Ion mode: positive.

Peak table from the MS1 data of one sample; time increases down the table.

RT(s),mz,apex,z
91,381.085,2.6e1,-
92,346.132,2.8e1,-
92,175.111,2.1e1,-
92,104.111,1.9e1,-
92,322.595,2.1e1,-
92,514.135,1.6e1,-
93,147.083,1.1e1,-
93,130.972,2.7e1,-
93,153.044,1.8e1,-
93,114.973,1.4e1,-
94,128.956,3.0e1,-
95,332.137,1.7e1,-
95,130.053,6.0e1,-
95,332.142,1.6e1,-
97,256.968,1.3e1,-
97,228.969,4.4e1,-
97,211.969,2.9e1,-
98,228.973,4.2e1,-
99,128.956,2.6e1,-
99,121.069,2.3e1,-
99,524.208,2.0e1,-
99,385.090,1.3e1,-
99,396.046,1.1e1,-
100,166.065,4.5e1,-
100,147.048,2.2e1,-
100,143.964,1.7e1,-
100,275.999,1.6e1,-
100,130.970,3.0e1,-
100,182.084,2.7e1,-
102,322.589,4.2e1,-
103,643.175,6.0e1,-
103,145.930,1.2e1,-
104,514.137,2.6e1,-
104,127.042,1.4e1,-
104,158.011,1.3e1,-
105,385.090,1.5e1,-
106,117.941,1.3e1,-
107,141.964,5.6e1,-
107,190.077,2.5e1,-
107,172.065,1.7e1,-
107,145.939,1.9e1,-
108,117.937,1.6e1,-
109,139.023,1.2e1,-
109,143.962,1.7e1,-
111,158.967,5.0e1,-
112,229.159,5.1e1,-
112,186.964,1.4e1,-
112,334.048,1.6e1,-
113,275.569,4.1e1,-
113,409.090,3.1e1,-
113,409.001,2.8e1,-
113,269.169,5.4e1,-
113,666.080,5.1e1,-
113,166.061,5.0e1,-
113,119.053,3.4e1,-
113,308.585,3.3e1,-
113,219.136,3.3e1,-
113,381.099,2.8e1,-
113,309.106,1.8e1,-
113,539.127,1.5e1,-
114,152.062,5.2e1,-
114,328.159,1.9e1,-
114,535.205,1.3e1,-
114,247.133,2.6e1,-
115,260.169,3.5e1,-
115,170.048,5.5e1,-
115,142.054,2.4e1,-
116,169.016,3.5e1,-
116,636.082,1.2e1,-
116,158.010,1.2e1,-
117,133.109,4.5e1,-
119,241.160,2.8e1,-
119,355.076,1.1e1,-
120,130.051,1.1e1,-
120,128.957,3.7e1,-
120,114.972,1.3e1,-
125,241.157,2.1e1,-
125,128.955,3.9e1,-
126,229.159,2.6e1,-
127,141.963,4.4e1,-
127,184.067,3.2e1,-
127,186.964,2.2e1,-
127,145.935,1.3e1,-
128,158.006,2.4e1,-
131,158.008,2.4e1,-
131,481.109,2.0e1,-
132,221.096,1.7e1,-
132,114.972,1.5e1,-
132,111.024,2.3e1,-
133,141.966,3.7e1,-
134,112.962,1.2e1,-
134,158.005,2.0e1,-
136,358.208,2.1e1,-
137,141.963,4.4e1,-
137,112.022,1.1e1,-
138,239.105,1.5e1,-
138,112.964,1.3e1,-
140,145.935,1.5e1,-
140,189.128,1.8e1,-
141,128.955,4.8e1,-
141,283.132,3.5e1,-
142,139.035,1.5e1,-
143,271.078,1.5e1,-
144,179.056,1.7e1,-
145,350.087,1.4e1,-
149,186.963,2.3e1,-
149,158.005,2.3e1,-
149,130.014,1.2e1,-
150,286.172,1.4e1,-
151,115.969,1.4e1,-
153,149.065,3.4e1,-
153,103.056,3.2e1,-
153,107.052,1.9e1,-
153,112.962,1.3e1,-
154,338.109,2.1e1,-
154,452.172,1.7e1,-
155,188.041,2.5e1,-
155,137.064,5.3e1,-
157,434.163,3.0e1,-
158,186.962,2.7e1,-
158,206.049,1.8e1,-
158,102.014,1.2e1,-
158,112.015,1.1e1,-
159,317.188,1.4e1,-
159,370.008,4.8e1,-
159,203.145,4.2e1,-
159,404.162,4.1e1,-
159,382.177,2.1e1,-
160,261.051,1.7e1,-
161,130.008,1.1e1,-
162,405.163,1.8e1,-
164,505.219,1.3e1,-
165,111.021,2.0e1,-
166,171.037,1.1e1,-
167,158.011,2.3e1,-
167,110.018,1.2e1,-
170,102.013,1.1e1,-
170,130.013,1.1e1,-
172,233.154,5.2e1,-
173,189.130,3.2e1,-
174,145.936,1.3e1,-
174,231.180,2.8e1,-
175,360.212,1.4e1,-
176,135.103,3.0e1,-
177,141.963,3.9e1,-
177,114.973,1.2e1,-
178,186.962,2.9e1,-
179,113.967,5.7e1,-
182,141.964,3.6e1,-
185,198.003,1.8e1,-
186,229.159,4.1e1,1
186,111.989,1.2e1,-
188,114.974,1.3e1,-
188,102.020,1.2e1,-
190,111.022,2.3e1,-
191,141.962,2.7e1,-
191,186.966,2.0e1,-
191,130.067,1.4e1,-
192,158.005,2.6e1,-
192,209.094,2.5e1,-
193,192.068,3.0e1,-
193,303.155,2.2e1,-
193,186.961,3.2e1,-
194,249.083,3.2e1,-
194,406.140,3.2e1,-
194,307.174,6.0e1,-
196,130.970,5.4e1,-
196,111.023,2.4e1,-
197,158.008,3.3e1,-
198,420.148,2.6e1,-
198,359.236,3.2e1,-
198,494.169,2.2e1,-
199,169.055,1.2e1,-
200,261.148,3.1e1,-
201,209.158,1.4e1,-
202,145.934,1.3e1,-
202,141.962,3.1e1,-
202,111.020,2.6e1,-
203,581.144,3.4e1,-
204,551.920,2.0e1,-
204,111.024,2.6e1,-
205,147.048,4.2e1,-
208,114.973,1.1e1,-
210,112.019,1.3e1,-
211,111.021,3.2e1,-
212,433.235,1.2e1,-
213,128.955,4.3e1,-
213,111.980,1.2e1,-
213,117.095,2.1e1,-
214,233.986,1.8e1,-
214,112.959,1.3e1,-
214,457.116,1.4e1,-
215,147.049,1.4e1,-
216,603.136,4.5e1,-
216,436.186,3.6e1,-
216,680.079,2.9e1,-
216,634.063,2.8e1,-
217,608.115,5.7e1,-
217,1216.233,2.3e1,-
217,724.061,1.1e1,-
